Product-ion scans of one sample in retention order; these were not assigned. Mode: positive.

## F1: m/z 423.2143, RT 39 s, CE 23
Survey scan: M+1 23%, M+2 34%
strong, > 40 %: 423.2140
weak, ≤ 10 %: 69.8878 / 96.0520 / 172.1073 / 183.1913 / 213.7864 / 216.9472 / 228.9652

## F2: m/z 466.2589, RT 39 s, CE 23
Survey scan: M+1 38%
strong, > 40 %: 51.7819 / 57.3543 / 57.8807 / 60.4949 / 67.3280 / 70.5224 / 87.2091 / 90.2655 / 137.1522 / 172.4846 / 184.3700 / 228.9630

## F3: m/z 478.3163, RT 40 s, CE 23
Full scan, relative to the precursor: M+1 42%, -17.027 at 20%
strong, > 40 %: 97.0690 / 117.0135 / 228.9720 / 287.1985 / 354.3343 / 437.6563

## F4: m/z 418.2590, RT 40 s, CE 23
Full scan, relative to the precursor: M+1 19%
strong, > 40 %: 56.0583 / 228.9659 / 307.1078 / 313.3451 / 363.1740

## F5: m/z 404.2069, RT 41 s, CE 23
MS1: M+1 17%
strong, > 40 %: 73.0635 / 82.0754 / 109.1087 / 113.8679 / 117.8397 / 288.9529 / 315.1608 / 358.4381 / 393.3295

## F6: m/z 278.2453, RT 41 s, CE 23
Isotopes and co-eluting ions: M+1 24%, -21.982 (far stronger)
strong, > 40 %: 202.0658 / 228.9624 / 278.2458
medium, 10–40 %: 67.0524 / 68.9728 / 104.0094 / 135.9774

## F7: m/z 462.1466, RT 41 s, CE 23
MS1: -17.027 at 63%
strong, > 40 %: 139.0769 / 202.0657 / 228.9682 / 275.8772 / 359.4016

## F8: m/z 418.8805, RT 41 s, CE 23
strong, > 40 %: 55.8884 / 66.8402 / 68.4565 / 80.2118 / 94.2020 / 202.0657 / 286.1404 / 359.9164

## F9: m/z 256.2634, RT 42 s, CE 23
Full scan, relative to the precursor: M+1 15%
strong, > 40 %: 256.2631

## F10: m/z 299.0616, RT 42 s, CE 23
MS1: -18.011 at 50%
strong, > 40 %: 81.1176 / 84.8679 / 117.8774 / 183.0767 / 225.1292 / 299.0621

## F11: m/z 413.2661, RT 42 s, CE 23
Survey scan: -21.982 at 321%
strong, > 40 %: 413.2660
medium, 10–40 %: 53.1343 / 59.7237 / 119.6378 / 139.3746 / 161.5413 / 218.5425 / 239.6031 / 306.0504
weak, ≤ 10 %: 113.7340

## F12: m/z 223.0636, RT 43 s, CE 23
strong, > 40 %: 223.0637
medium, 10–40 %: 207.0327
weak, ≤ 10 %: 173.9710

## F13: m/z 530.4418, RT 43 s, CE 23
strong, > 40 %: 226.7757 / 228.9628 / 251.0490 / 291.3120 / 416.1222 / 470.8673

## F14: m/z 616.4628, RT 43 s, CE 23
strong, > 40 %: 228.9584 / 228.9711 / 326.8436 / 418.4034

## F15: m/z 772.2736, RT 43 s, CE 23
strong, > 40 %: 121.0283 / 148.1621 / 302.2079 / 534.7426 / 577.9202

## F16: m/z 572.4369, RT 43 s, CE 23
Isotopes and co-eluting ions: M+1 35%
strong, > 40 %: 75.9259 / 89.9562 / 159.0749 / 223.2712 / 228.9631 / 276.0031 / 415.7740 / 436.3180 / 451.7452 / 514.6522

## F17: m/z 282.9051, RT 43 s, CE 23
strong, > 40 %: 180.1174

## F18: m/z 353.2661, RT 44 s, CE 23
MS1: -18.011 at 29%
strong, > 40 %: 228.9683 / 353.2666
medium, 10–40 %: 78.0382 / 147.0195

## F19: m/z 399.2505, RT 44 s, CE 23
strong, > 40 %: 69.9220 / 86.0234 / 191.8461 / 202.0656 / 246.7868 / 249.1051

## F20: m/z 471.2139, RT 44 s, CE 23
strong, > 40 %: 471.2133
medium, 10–40 %: 70.8794 / 129.1015 / 178.7913

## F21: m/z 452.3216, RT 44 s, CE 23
strong, > 40 %: 93.9803 / 105.0283 / 202.0658 / 228.9659 / 367.4319 / 370.6888

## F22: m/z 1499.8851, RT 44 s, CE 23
strong, > 40 %: 202.0890 / 209.2096 / 228.9644 / 236.2366 / 261.1029 / 300.6912 / 311.2237 / 460.0507 / 608.4124 / 677.2339

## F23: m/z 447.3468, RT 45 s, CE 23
strong, > 40 %: 53.0654 / 156.9785 / 160.9071 / 209.9838 / 267.9983 / 279.9035 / 310.3725

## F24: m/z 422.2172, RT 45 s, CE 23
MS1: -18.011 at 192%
strong, > 40 %: 55.0865 / 88.9782 / 96.9526 / 228.9631

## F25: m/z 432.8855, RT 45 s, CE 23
strong, > 40 %: 202.0777
medium, 10–40 %: 213.1894 / 237.1993 / 278.9668 / 346.3790

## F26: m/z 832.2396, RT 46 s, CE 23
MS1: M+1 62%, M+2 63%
strong, > 40 %: 355.0699
medium, 10–40 %: 202.0781 / 221.0847 / 239.0954 / 281.0507 / 299.0617 / 359.0303 / 415.0379 / 429.0870
weak, ≤ 10 %: 88.9782 / 151.9745 / 155.9930 / 157.1064 / 225.0447 / 295.1035 / 312.1738 / 341.0153 / 345.7462 / 349.8535 / 352.3452 / 443.7011 / 456.0110

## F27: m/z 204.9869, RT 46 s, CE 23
strong, > 40 %: 202.0781 / 204.9872
medium, 10–40 %: 85.0901 / 88.9783
weak, ≤ 10 %: 65.0444

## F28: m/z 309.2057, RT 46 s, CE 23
strong, > 40 %: 202.0778
medium, 10–40 %: 55.0074 / 153.1352 / 203.0807 / 250.2297 / 305.9655

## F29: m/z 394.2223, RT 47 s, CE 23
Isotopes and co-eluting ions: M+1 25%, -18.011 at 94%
strong, > 40 %: 202.0778
medium, 10–40 %: 60.0576 / 69.0020 / 71.0267 / 214.9567 / 260.9162 / 373.2251

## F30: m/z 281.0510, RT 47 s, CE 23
strong, > 40 %: 202.0778 / 281.0518
medium, 10–40 %: 120.8886 / 160.9235 / 185.0919 / 203.0812 / 209.7663 / 240.1798

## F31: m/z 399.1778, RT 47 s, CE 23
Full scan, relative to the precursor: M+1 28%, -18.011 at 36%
strong, > 40 %: 399.1779
medium, 10–40 %: 202.0779
weak, ≤ 10 %: 116.1072 / 216.9855 / 228.9629 / 308.1974

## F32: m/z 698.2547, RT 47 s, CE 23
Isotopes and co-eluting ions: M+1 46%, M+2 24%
strong, > 40 %: 202.0777
medium, 10–40 %: 168.9126 / 203.0813 / 211.8244 / 228.9706 / 239.0961 / 272.7862 / 281.0522 / 295.1033 / 374.2498 / 454.6549 / 681.5381

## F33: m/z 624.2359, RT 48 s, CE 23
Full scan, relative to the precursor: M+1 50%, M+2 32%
strong, > 40 %: 202.0785
medium, 10–40 %: 152.1778 / 156.9656 / 320.0871 / 364.1764 / 499.7878 / 510.2672 / 539.0854

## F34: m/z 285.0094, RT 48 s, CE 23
strong, > 40 %: 202.0779 / 228.9706
medium, 10–40 %: 59.9112

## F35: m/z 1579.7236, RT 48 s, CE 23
strong, > 40 %: 202.0783
medium, 10–40 %: 155.5268 / 189.9007 / 203.0808 / 265.5089 / 312.7732 / 556.1165 / 606.6145 / 1162.2365 / 1199.5381

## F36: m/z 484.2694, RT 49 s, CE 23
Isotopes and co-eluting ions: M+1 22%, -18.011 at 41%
strong, > 40 %: 484.2748
medium, 10–40 %: 81.9448 / 93.8576 / 98.0013 / 185.8822 / 265.1439 / 350.1082 / 459.5503 / 474.5401

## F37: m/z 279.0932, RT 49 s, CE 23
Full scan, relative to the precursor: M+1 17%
strong, > 40 %: 279.0931
weak, ≤ 10 %: 80.9649 / 83.8764 / 87.1025

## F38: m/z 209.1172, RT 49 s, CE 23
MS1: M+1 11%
strong, > 40 %: 135.0804 / 209.1172

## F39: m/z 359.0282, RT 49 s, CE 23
strong, > 40 %: 67.9362 / 73.0323 / 82.8840 / 85.0281 / 88.9780 / 203.0710 / 290.1894 / 297.7503

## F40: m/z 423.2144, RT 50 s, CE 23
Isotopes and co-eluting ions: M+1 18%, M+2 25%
strong, > 40 %: 423.2132
medium, 10–40 %: 228.9681
weak, ≤ 10 %: 54.0082 / 56.9678 / 132.9727

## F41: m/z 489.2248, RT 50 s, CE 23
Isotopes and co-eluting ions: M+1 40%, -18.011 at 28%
strong, > 40 %: 489.2253
weak, ≤ 10 %: 54.9013 / 73.0469 / 159.0921 / 164.1456 / 202.0657 / 228.9703 / 254.2416 / 400.9837 / 413.1379

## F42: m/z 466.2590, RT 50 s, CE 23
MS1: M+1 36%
strong, > 40 %: 73.9458 / 84.1157 / 175.1400 / 228.9675

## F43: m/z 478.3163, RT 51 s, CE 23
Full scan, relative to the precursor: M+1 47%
strong, > 40 %: 68.9403 / 100.9491 / 107.9764 / 171.0361 / 202.0656 / 205.9360 / 212.8197 / 232.1263 / 243.1723 / 428.3983

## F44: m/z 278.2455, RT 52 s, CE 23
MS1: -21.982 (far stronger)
strong, > 40 %: 165.9090 / 228.9627 / 228.9758 / 278.2473
medium, 10–40 %: 80.9233 / 84.0400

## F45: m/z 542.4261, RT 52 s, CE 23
strong, > 40 %: 133.0862 / 150.1859 / 416.0858 / 418.3020 / 453.7692

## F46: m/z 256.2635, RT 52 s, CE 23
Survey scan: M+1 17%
strong, > 40 %: 256.2633

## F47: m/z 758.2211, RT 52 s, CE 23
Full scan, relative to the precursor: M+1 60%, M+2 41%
strong, > 40 %: 299.0615 / 355.0700 / 415.0367 / 429.0888 / 503.1071
medium, 10–40 %: 149.0450 / 221.0848 / 239.0955 / 281.0509 / 341.0183 / 359.0289
weak, ≤ 10 %: 167.0556 / 225.0428 / 228.9663 / 279.0117 / 283.1283 / 295.1034 / 475.0025 / 490.5493 / 619.1797 / 758.2189

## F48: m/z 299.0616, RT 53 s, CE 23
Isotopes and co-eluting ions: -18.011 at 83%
strong, > 40 %: 54.0202 / 61.9867 / 155.2013 / 225.1275 / 228.9663 / 293.0205 / 299.0620

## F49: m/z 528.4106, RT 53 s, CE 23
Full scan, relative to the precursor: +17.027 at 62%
strong, > 40 %: 74.0979 / 140.1054 / 149.1926 / 202.0137 / 307.3573 / 413.3310

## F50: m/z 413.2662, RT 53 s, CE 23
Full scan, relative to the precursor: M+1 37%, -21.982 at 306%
strong, > 40 %: 413.2664
medium, 10–40 %: 51.0103 / 64.0527 / 100.0943 / 112.9975 / 154.9050 / 208.2601 / 228.9674 / 238.1104 / 325.6742 / 332.3520 / 377.2214

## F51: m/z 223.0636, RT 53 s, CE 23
strong, > 40 %: 223.0631
medium, 10–40 %: 87.1942

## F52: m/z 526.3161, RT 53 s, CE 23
strong, > 40 %: 55.9828 / 216.7687 / 239.7720 / 375.2949

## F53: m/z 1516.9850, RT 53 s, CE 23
strong, > 40 %: 152.8974 / 377.7690 / 383.2479 / 426.7960 / 428.0879 / 615.4034 / 1187.3330

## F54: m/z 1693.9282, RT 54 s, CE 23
strong, > 40 %: 150.8971 / 228.9602 / 228.9717 / 415.5021 / 529.7541 / 813.5635

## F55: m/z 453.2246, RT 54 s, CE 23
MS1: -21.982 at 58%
strong, > 40 %: 228.9664 / 453.2253
medium, 10–40 %: 98.0081 / 116.1440 / 137.8998 / 170.1653 / 228.8057 / 444.9026

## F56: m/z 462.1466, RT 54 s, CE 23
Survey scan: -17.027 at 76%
strong, > 40 %: 52.9076 / 160.1633 / 189.9852 / 306.3631

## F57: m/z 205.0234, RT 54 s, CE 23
strong, > 40 %: 205.0230
medium, 10–40 %: 88.9783
weak, ≤ 10 %: 91.0397

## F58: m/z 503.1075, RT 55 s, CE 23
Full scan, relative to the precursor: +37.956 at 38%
strong, > 40 %: 202.0658 / 228.9629 / 281.0513 / 299.0623 / 415.0375
medium, 10–40 %: 73.0031 / 102.1217 / 119.0179 / 149.0450 / 169.0552 / 273.8551 / 359.0294

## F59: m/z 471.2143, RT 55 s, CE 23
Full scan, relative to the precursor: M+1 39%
strong, > 40 %: 471.2131
medium, 10–40 %: 61.0499 / 86.0812 / 90.0741 / 95.9996 / 202.0891 / 292.7110

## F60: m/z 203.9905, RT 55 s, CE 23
strong, > 40 %: 203.9906
medium, 10–40 %: 56.9645 / 58.9404 / 84.0977 / 95.9371 / 149.0394

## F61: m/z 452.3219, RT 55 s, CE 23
strong, > 40 %: 80.9481 / 84.0426 / 135.0105 / 144.9528 / 190.7849 / 195.8554 / 397.7796

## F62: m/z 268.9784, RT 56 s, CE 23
strong, > 40 %: 109.9292 / 195.1146 / 202.0891 / 223.2553

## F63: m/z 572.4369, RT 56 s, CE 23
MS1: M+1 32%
strong, > 40 %: 81.0578 / 88.9322 / 185.0901 / 214.2654 / 228.9664 / 236.0786 / 239.1980 / 243.7535 / 294.1607 / 367.1429

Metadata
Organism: Homo sapiens
MS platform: Thermo Orbitrap Exploris 240
Study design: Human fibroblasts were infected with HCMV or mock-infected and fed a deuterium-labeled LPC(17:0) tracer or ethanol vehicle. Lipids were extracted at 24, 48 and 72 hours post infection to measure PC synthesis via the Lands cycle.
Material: cultured fibroblast cells
Time: 24 hours post infection
Treatment: mock infection
Strain: HFF-hTERT fibroblasts
This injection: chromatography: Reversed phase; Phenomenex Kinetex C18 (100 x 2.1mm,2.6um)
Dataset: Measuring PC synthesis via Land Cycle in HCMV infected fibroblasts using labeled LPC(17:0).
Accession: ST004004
